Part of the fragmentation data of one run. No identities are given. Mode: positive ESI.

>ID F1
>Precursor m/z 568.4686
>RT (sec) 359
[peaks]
368.356/100%
568.473/30%
311.296/28%
369.354/22%
394.368/15%
286.179/12%
370.374/10%
284.188/10%
90.096/9%
158.973/8%
161.135/8%
239.159/7%
102.092/7%
226.103/7%
312.302/6%
226.957/6%
313.298/6%
385.227/6%

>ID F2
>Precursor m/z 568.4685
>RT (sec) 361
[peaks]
368.351/100%
311.297/21%
369.352/18%
81.072/7%
345.876/7%
124.118/6%
293.286/6%
123.126/6%
429.176/6%
312.299/5%
423.314/5%
520.290/5%
565.384/5%
200.044/5%
240.165/5%
385.214/5%
225.155/5%
424.317/4%

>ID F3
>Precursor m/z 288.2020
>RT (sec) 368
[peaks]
186.054/100%
176.071/61%
286.182/55%
202.084/46%
175.061/36%
188.071/36%
162.058/28%
271.091/27%
189.081/26%
147.067/20%
187.071/20%
199.062/18%
200.070/18%
230.126/17%

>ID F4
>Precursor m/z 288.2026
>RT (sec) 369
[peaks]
186.055/100%
286.184/73%
175.066/66%
188.075/61%
177.069/31%
176.071/26%
189.073/20%
119.057/18%
186.130/18%
147.067/17%
146.058/16%
159.061/16%
185.071/15%
202.095/14%
92.060/12%
200.070/11%

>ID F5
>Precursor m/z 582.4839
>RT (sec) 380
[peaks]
368.352/100%
311.296/44%
328.310/21%
582.490/20%
369.357/19%
437.317/16%
385.301/15%
239.166/13%
312.303/13%
301.204/10%
225.184/9%
385.201/9%
375.283/8%
211.083/8%
370.678/8%
438.322/7%
302.222/7%
439.257/7%

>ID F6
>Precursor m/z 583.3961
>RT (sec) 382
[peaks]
368.355/100%
385.221/46%
239.156/40%
437.327/40%
438.330/32%
369.351/29%
311.293/25%
298.218/15%
351.194/14%
451.416/12%
240.162/12%
95.088/12%
312.294/12%
169.053/11%
257.241/10%
271.102/10%
341.173/10%
446.163/10%

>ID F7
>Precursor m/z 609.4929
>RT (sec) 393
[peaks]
327.228/100%
328.230/41%
183.107/10%
301.218/10%
322.341/10%
260.172/9%
287.163/9%
380.285/9%
119.050/9%
405.912/9%
286.166/8%
497.014/8%
198.100/7%
239.088/6%
256.147/6%
496.317/6%
463.335/5%

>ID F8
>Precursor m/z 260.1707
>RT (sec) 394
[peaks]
260.168/100%
175.061/22%
147.066/15%
189.082/10%
188.066/9%
159.069/8%
186.059/8%
218.104/7%
176.070/6%
201.118/6%
146.059/5%

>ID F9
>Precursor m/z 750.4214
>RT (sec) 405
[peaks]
709.376/100%
711.388/37%
710.391/23%
712.375/20%
123.118/8%
653.329/8%
294.935/7%
638.281/7%
302.210/7%
693.361/6%
184.162/6%
449.197/6%
489.399/6%
655.328/6%
403.182/5%
487.173/5%
286.178/5%
385.225/5%

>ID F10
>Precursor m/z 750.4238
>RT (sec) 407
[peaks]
709.382/100%
711.379/25%
710.396/18%
158.965/7%
246.178/7%
693.348/7%
338.822/7%
369.338/7%
226.954/7%
387.214/7%
341.255/6%
712.380/5%
128.112/5%
532.441/5%
334.098/5%
275.137/5%
316.124/5%
492.422/5%

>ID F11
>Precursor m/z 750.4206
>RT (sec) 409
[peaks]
709.383/100%
711.383/49%
710.387/41%
712.392/20%
693.332/18%
695.377/10%
653.282/9%
664.966/8%
286.178/7%
376.827/7%
226.937/7%
249.168/7%
632.418/6%
713.391/6%
313.365/6%
521.206/6%
341.255/5%
632.531/5%

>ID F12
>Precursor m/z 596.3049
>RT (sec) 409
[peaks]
584.287/100%
497.283/78%
204.112/67%
213.141/67%
271.186/63%
244.162/59%
377.087/53%
177.103/51%
593.351/49%
217.108/47%
495.454/47%
341.244/45%
243.008/39%
162.944/37%
286.178/37%

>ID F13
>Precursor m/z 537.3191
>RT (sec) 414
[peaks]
537.313/100%
330.243/10%
534.520/8%
314.191/7%
271.093/7%
535.307/6%
534.382/5%

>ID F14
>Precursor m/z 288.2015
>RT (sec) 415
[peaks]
186.056/100%
286.178/92%
175.062/74%
146.057/28%
176.070/22%
188.071/21%
200.067/17%
187.059/14%
189.073/14%
172.059/12%
147.069/11%
174.050/11%
202.077/11%
185.076/11%
199.078/10%
159.070/10%
216.198/10%
254.143/8%

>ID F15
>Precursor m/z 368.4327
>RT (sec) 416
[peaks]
368.428/100%
285.284/11%
354.343/11%
175.065/6%
329.235/6%

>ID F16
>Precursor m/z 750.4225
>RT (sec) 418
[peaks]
709.376/100%
711.387/33%
710.378/25%
693.338/13%
712.374/10%
695.344/8%
467.357/5%
393.146/5%
447.158/5%
368.348/4%
705.640/4%
260.152/4%
696.349/4%
694.362/4%
632.420/3%
653.319/3%
488.185/3%
524.249/3%

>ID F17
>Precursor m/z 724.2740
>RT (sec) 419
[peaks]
683.237/100%
684.241/34%
685.233/30%
667.199/14%
686.236/8%
669.202/6%
279.117/5%
435.118/5%
333.030/4%
415.108/4%
381.074/4%
668.209/4%
627.178/3%
433.124/3%
721.360/3%
399.073/3%
223.052/3%
226.949/3%

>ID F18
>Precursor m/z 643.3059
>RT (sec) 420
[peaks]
260.172/100%
286.179/51%
342.258/45%
258.142/43%
383.281/43%
261.162/42%
284.274/33%
509.184/31%
259.065/29%
288.210/29%
309.126/29%
587.497/28%
639.911/27%
510.191/25%
482.208/24%

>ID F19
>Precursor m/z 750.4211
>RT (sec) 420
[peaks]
709.383/100%
710.384/43%
711.384/20%
694.346/16%
712.390/14%
693.332/10%
713.388/10%
683.355/10%
643.295/8%
286.190/7%
391.306/7%
631.426/7%
653.319/7%
276.175/7%
329.270/7%
226.947/7%
465.213/7%
697.053/7%

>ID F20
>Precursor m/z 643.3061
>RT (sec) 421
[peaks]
643.299/100%
260.168/12%
203.139/6%
345.164/6%
173.088/4%
369.267/4%
413.254/4%
641.555/4%
272.216/4%
337.181/4%
166.157/3%
286.178/3%
250.175/3%
623.345/3%
641.432/3%
336.175/3%

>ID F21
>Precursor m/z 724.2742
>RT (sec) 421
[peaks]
683.234/100%
685.232/34%
684.239/26%
667.198/12%
686.234/7%
359.046/6%
721.349/5%
668.209/5%
415.115/4%
669.183/4%
493.152/4%
381.058/4%
627.172/3%
670.201/3%
333.032/3%
687.224/3%
722.366/3%
433.113/2%

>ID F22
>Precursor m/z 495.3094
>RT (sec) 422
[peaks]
215.130/100%
492.422/100%
223.074/91%
228.072/91%
453.410/91%
493.257/91%
158.960/86%
231.211/83%
470.326/83%
347.192/66%
455.270/60%
471.308/54%
226.951/40%

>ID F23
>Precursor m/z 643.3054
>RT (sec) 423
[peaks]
260.163/100%
569.447/39%
192.019/38%
288.196/37%
289.203/32%
357.274/30%
400.318/29%
302.169/28%
306.283/28%
276.140/25%
283.272/25%
304.234/25%
376.181/25%
640.388/23%
198.090/23%
561.202/23%
575.563/23%
335.355/22%

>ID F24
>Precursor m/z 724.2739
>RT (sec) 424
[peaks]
683.229/100%
685.229/32%
684.232/28%
667.200/11%
686.229/10%
668.201/7%
669.201/5%
415.104/5%
359.041/5%
279.116/5%
627.161/4%
401.080/3%
417.102/3%
493.148/2%
399.078/2%
433.116/2%
687.231/2%
381.071/2%

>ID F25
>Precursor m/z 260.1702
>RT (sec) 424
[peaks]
175.061/100%
176.068/27%
146.058/26%
186.058/16%
159.062/14%
129.057/13%
148.067/12%
174.061/11%
202.103/11%
147.070/11%
187.061/10%
189.080/10%
258.138/8%

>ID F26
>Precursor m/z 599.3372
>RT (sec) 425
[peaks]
260.165/100%
261.167/17%
226.954/10%
103.086/9%
309.113/8%
593.691/8%
264.105/7%
282.287/7%
283.091/7%
422.295/6%
325.048/6%
258.182/5%
595.836/5%
315.116/5%
404.335/5%
228.158/5%
262.176/5%
337.860/5%

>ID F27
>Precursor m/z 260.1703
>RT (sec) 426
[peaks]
260.166/100%
175.062/72%
188.065/25%
147.068/13%
186.055/10%
258.141/10%
176.065/9%
159.061/8%
146.060/7%
162.065/6%
187.097/6%
170.057/5%
189.077/4%

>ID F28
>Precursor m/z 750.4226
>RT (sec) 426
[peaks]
709.381/100%
711.377/49%
710.380/38%
712.378/14%
413.262/11%
599.327/9%
694.358/9%
693.351/8%
695.344/7%
522.238/6%
415.267/5%
272.983/5%
653.317/5%
260.163/4%
269.106/4%
631.438/4%
349.308/4%
456.317/4%

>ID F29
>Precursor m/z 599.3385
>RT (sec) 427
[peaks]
260.166/100%
90.957/19%
286.162/16%
581.162/16%
309.129/16%
185.080/15%
259.146/15%
324.337/15%
577.021/15%
597.518/15%
597.170/14%
235.065/14%
370.689/14%
583.310/14%
597.023/14%
273.216/13%

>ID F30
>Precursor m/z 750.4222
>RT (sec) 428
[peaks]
709.381/100%
711.382/45%
710.383/39%
712.374/13%
693.347/7%
694.363/6%
288.198/4%
599.334/4%
695.349/4%
261.161/4%
173.080/3%
333.062/3%
549.311/3%
441.288/3%
631.427/3%
389.843/3%
495.709/3%
102.092/2%

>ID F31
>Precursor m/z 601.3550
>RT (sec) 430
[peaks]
599.325/100%
329.245/3%
588.345/2%
563.398/2%
573.260/2%
311.281/2%
491.474/2%
288.187/2%
228.139/2%
530.075/2%
226.953/2%
287.183/2%
583.316/2%
445.234/2%
149.117/1%
157.906/1%
217.117/1%
560.467/1%

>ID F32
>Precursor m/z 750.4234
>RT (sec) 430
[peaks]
709.380/100%
711.381/34%
710.385/33%
712.386/13%
693.355/12%
694.352/9%
260.162/7%
173.085/6%
147.115/4%
631.401/4%
713.385/4%
685.053/4%
333.048/4%
370.260/4%
269.049/4%
321.245/4%
466.394/4%
653.770/4%

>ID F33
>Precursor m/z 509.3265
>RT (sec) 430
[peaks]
509.322/100%
469.400/12%
507.500/11%
197.151/10%
441.342/10%
383.351/8%
507.323/8%
438.441/8%
447.294/8%
491.375/8%
392.263/7%
371.168/7%
112.049/6%
266.181/6%
467.322/5%

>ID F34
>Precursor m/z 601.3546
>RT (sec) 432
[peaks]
599.327/100%
505.264/13%
288.195/12%
416.280/11%
430.920/11%
316.222/10%
303.115/9%
396.899/8%
599.557/7%
286.179/7%
309.171/6%
395.173/6%
524.953/6%
559.398/6%
597.520/6%
217.117/6%
569.301/6%
506.296/5%

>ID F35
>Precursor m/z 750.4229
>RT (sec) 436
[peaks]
709.385/100%
710.384/36%
711.386/34%
693.345/6%
712.386/6%
260.163/5%
316.056/5%
625.606/5%
505.191/5%
569.436/5%
487.173/5%
708.925/5%
158.965/4%
226.950/4%
490.189/4%
693.483/4%
653.310/4%
448.319/4%

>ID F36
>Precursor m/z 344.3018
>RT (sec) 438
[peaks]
328.262/100%
329.268/69%
330.262/68%
195.017/50%
147.097/46%
216.103/43%
244.172/43%
314.249/41%
230.165/35%
342.245/32%
160.108/28%
175.107/28%

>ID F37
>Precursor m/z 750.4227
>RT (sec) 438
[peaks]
709.380/100%
711.386/53%
710.382/38%
693.349/22%
471.073/11%
712.384/11%
226.941/10%
230.930/10%
576.883/10%
631.487/9%
337.087/8%
270.983/8%
524.907/8%
389.843/7%
272.194/7%
679.392/7%
260.163/7%
261.171/6%

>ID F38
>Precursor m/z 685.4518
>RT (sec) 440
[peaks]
681.976/100%
440.190/76%
644.334/76%
288.191/70%
683.278/65%
273.173/52%
552.347/52%
619.530/52%
173.071/50%
395.197/50%
608.403/43%
292.041/41%
422.112/41%
616.346/41%

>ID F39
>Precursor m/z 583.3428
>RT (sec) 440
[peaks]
497.275/100%
540.309/75%
190.055/73%
580.332/71%
441.248/63%
197.079/59%
539.327/53%
222.941/45%
580.486/45%
187.079/41%
436.440/39%
541.450/37%
581.308/25%

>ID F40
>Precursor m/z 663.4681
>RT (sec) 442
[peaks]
495.263/100%
551.333/76%
439.208/75%
383.141/40%
607.392/28%
496.271/26%
552.328/25%
608.399/22%
327.077/16%
440.212/14%
629.039/9%
352.198/7%
497.281/6%
646.359/6%
384.141/6%
661.475/5%
577.158/4%
307.116/4%

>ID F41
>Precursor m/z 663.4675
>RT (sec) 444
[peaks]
551.328/100%
495.266/83%
439.204/73%
383.145/49%
607.393/44%
496.271/36%
552.327/34%
608.393/17%
440.205/17%
609.404/12%
497.284/8%
327.078/8%
147.115/7%
384.149/7%
385.141/6%
663.466/6%
553.329/4%
360.247/4%

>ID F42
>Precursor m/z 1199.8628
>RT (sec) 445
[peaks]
537.397/100%
538.399/31%
685.437/14%
539.398/8%
686.443/6%
540.399/2%
687.435/1%

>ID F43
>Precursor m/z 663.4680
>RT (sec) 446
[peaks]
495.267/100%
439.202/76%
551.330/73%
607.389/34%
496.270/32%
383.142/30%
552.333/19%
440.202/14%
608.391/12%
327.079/11%
384.143/9%
497.274/5%
147.115/5%
553.327/4%
251.049/3%
505.292/3%
148.122/2%
609.382/2%

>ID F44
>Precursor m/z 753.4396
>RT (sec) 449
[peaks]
685.436/100%
686.437/37%
94.071/16%
687.419/14%
711.359/9%
709.354/8%
688.443/8%
254.061/7%
695.636/6%
546.788/5%
585.534/5%

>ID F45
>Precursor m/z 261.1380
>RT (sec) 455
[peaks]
175.068/100%
147.066/46%
261.141/35%
134.059/34%
185.080/30%
188.062/29%
133.059/28%
172.067/28%
189.082/28%
177.054/22%
247.109/20%

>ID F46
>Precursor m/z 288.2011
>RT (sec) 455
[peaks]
288.197/100%
175.065/71%
286.183/43%
186.055/20%
156.077/11%
202.077/10%
176.061/8%
163.066/7%
189.056/7%
147.069/7%
185.071/7%
284.171/6%
188.058/5%

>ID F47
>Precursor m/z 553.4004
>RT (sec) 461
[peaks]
313.182/100%
314.185/22%
315.182/10%
263.194/8%
550.643/8%
535.077/5%
551.632/5%
303.292/3%
228.110/3%
312.175/3%
551.195/3%
509.369/2%
513.413/2%
544.392/2%
265.957/2%
551.492/2%

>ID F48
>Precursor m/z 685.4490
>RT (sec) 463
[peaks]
288.188/100%
265.974/73%
329.107/70%
329.258/70%
226.956/59%
273.269/59%
401.917/59%
253.148/57%
488.301/54%
683.537/54%
447.389/51%

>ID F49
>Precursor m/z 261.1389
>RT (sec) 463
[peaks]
175.060/100%
146.050/33%
188.224/33%
176.070/21%
160.076/18%
162.058/17%
186.105/16%
158.066/16%
157.058/15%
147.067/13%

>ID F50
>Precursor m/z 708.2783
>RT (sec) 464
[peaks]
667.239/100%
669.232/38%
668.245/32%
651.201/17%
317.038/14%
670.231/10%
685.242/8%
433.125/8%
653.205/7%
383.088/7%
333.063/7%
299.026/7%
415.111/5%
595.136/5%
315.054/4%
335.079/4%
667.739/4%
671.208/4%

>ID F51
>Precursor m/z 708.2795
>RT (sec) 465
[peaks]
667.240/100%
669.233/57%
668.245/35%
651.203/16%
670.239/11%
299.024/10%
551.329/9%
333.060/9%
433.125/9%
653.208/8%
279.111/8%
652.213/8%
383.077/8%
685.245/7%
317.039/7%
415.098/6%
687.241/6%
335.040/5%

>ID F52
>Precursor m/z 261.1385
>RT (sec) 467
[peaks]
175.061/100%
147.068/25%
188.075/24%
146.062/21%
176.070/20%
162.049/17%
259.176/17%
189.072/15%

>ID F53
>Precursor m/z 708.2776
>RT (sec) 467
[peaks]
667.235/100%
669.224/75%
433.118/32%
226.952/24%
668.248/22%
397.087/18%
551.324/18%
651.201/18%
544.391/16%
343.046/15%
335.057/13%
607.396/13%
611.197/13%
639.199/13%
670.244/13%
613.216/12%
158.964/12%
187.106/12%

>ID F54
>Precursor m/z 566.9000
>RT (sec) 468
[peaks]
226.948/100%
90.975/14%
158.960/13%
353.323/9%
134.998/7%
286.183/7%
492.703/6%
565.387/6%
198.100/6%
527.482/5%
526.397/5%
525.437/4%

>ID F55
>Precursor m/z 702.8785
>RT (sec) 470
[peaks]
226.949/100%
158.966/35%
187.070/16%
362.923/13%
699.406/8%
294.935/8%
561.296/6%
631.534/6%
95.087/6%
402.171/6%
664.405/6%
498.877/5%
264.053/5%
590.317/4%
700.477/4%
645.373/3%

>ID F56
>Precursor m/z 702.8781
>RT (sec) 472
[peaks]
226.952/100%
158.965/40%
90.981/13%
228.977/10%
260.163/9%
659.568/9%
159.971/8%
292.968/8%
172.100/7%
699.458/7%
261.151/7%
362.939/6%
451.876/6%
331.226/6%
364.055/5%
565.124/5%
700.424/5%
631.503/5%

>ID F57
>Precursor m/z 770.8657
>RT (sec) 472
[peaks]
226.953/100%
158.965/50%
362.928/25%
90.975/11%
430.917/10%
296.953/7%
363.933/6%
490.880/6%
371.156/5%
295.943/5%
227.956/5%
288.198/5%

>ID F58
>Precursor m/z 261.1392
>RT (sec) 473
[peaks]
175.061/100%
176.070/95%
147.063/85%
189.074/36%
188.067/29%
174.046/22%
258.183/22%
146.058/21%
105.064/19%
172.079/19%
187.063/17%
244.123/17%

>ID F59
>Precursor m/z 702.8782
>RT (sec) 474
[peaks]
226.953/100%
158.964/28%
294.935/12%
362.920/10%
472.986/9%
513.320/8%
430.915/7%
275.127/6%
364.945/6%
305.027/5%
483.216/5%

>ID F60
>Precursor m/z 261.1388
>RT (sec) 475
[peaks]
175.061/100%
261.136/27%
147.067/26%
176.082/19%
188.072/18%
186.053/15%
200.112/13%
118.072/12%
160.076/12%

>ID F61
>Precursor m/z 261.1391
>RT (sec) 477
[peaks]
175.061/100%
188.070/26%
189.081/22%
259.155/21%
144.038/19%
248.121/19%
106.065/15%
147.068/15%
246.127/12%

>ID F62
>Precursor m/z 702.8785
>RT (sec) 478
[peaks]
226.949/100%
362.927/22%
158.965/11%
292.945/9%
227.946/9%
294.934/9%
242.917/7%
481.350/7%
298.943/7%
430.931/6%
156.977/5%
208.938/5%
348.260/5%
645.435/5%

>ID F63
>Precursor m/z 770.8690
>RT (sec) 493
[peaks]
226.948/100%
430.904/25%
90.973/22%
158.959/18%
362.919/17%
173.078/13%
594.851/12%
364.928/12%
703.554/10%
195.007/9%
243.960/9%
108.082/9%
219.119/7%
710.724/7%
294.927/7%
371.164/6%
314.197/6%
225.901/5%

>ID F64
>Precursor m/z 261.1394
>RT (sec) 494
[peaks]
175.064/100%
261.139/37%
147.069/29%
200.115/21%
202.085/20%
148.075/17%
176.069/17%
115.057/15%
146.054/13%
259.214/11%

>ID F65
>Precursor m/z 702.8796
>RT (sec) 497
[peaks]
226.955/100%
158.966/37%
700.455/11%
646.360/9%
279.138/7%
294.946/6%
362.938/6%
670.451/6%
90.981/6%
385.288/5%
645.348/3%

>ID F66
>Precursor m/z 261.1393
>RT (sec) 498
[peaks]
175.061/100%
176.071/82%
162.060/48%
172.068/37%
146.074/26%
186.054/23%
188.072/16%

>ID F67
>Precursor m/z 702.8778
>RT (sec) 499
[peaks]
226.955/100%
362.931/21%
158.969/16%
403.236/7%
227.948/6%
338.929/6%
298.902/5%
646.381/5%
638.447/5%
412.233/5%
645.350/4%

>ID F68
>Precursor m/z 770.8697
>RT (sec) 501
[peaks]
226.952/100%
362.931/24%
158.964/20%
430.910/17%
90.980/11%
294.952/6%
515.318/5%
498.882/5%
513.409/5%
340.175/4%

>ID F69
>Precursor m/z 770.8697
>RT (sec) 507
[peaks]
226.952/100%
362.927/56%
158.966/20%
430.913/9%
498.903/5%
129.973/5%
294.945/4%
256.160/4%
90.979/3%
258.153/3%
242.920/3%
394.895/3%
283.157/3%
510.725/3%
566.871/3%
286.190/2%
295.945/2%
270.191/2%

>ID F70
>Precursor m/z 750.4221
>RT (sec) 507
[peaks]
709.388/100%
710.406/28%
711.389/26%
712.382/15%
284.188/10%
226.947/9%
331.147/7%
314.213/7%
338.061/7%
362.927/7%
270.977/6%
272.164/6%
368.424/6%
702.838/6%
651.571/6%
271.986/6%
457.860/6%
626.375/6%

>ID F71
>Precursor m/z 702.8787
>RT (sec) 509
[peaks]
226.951/100%
158.967/23%
362.925/21%
294.942/5%
90.979/5%
228.958/5%
534.752/4%
227.951/4%
324.095/4%
457.885/4%
645.350/3%
260.183/3%
130.169/3%
298.905/2%
474.329/2%
254.061/2%
606.275/2%
364.931/2%

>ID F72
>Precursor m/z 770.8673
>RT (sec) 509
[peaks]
226.952/100%
158.964/35%
362.931/18%
430.917/15%
227.952/10%
294.947/9%
556.114/6%
732.269/4%
90.981/4%
309.170/4%
251.194/4%
453.435/4%
247.039/4%
566.876/3%
228.948/3%
634.872/3%
123.118/2%
295.943/2%

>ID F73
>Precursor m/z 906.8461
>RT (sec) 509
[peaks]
226.951/100%
362.922/49%
430.912/40%
158.963/25%
311.280/10%
566.886/9%
294.947/8%
228.958/8%
431.912/8%
472.332/8%
286.189/7%
828.008/7%
260.153/6%
498.898/6%
519.402/6%
225.939/5%
459.468/5%
770.868/5%

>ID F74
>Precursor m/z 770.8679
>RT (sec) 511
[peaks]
226.951/100%
362.931/28%
158.967/14%
430.912/11%
188.101/9%
294.930/8%
728.497/8%
302.005/8%
566.898/7%
363.921/6%
292.957/6%
300.224/6%
634.856/6%
727.482/6%
288.198/5%
227.946/5%
430.442/5%

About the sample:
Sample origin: Pseudomonas aeruginosa
Acquired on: microTOF LC
Run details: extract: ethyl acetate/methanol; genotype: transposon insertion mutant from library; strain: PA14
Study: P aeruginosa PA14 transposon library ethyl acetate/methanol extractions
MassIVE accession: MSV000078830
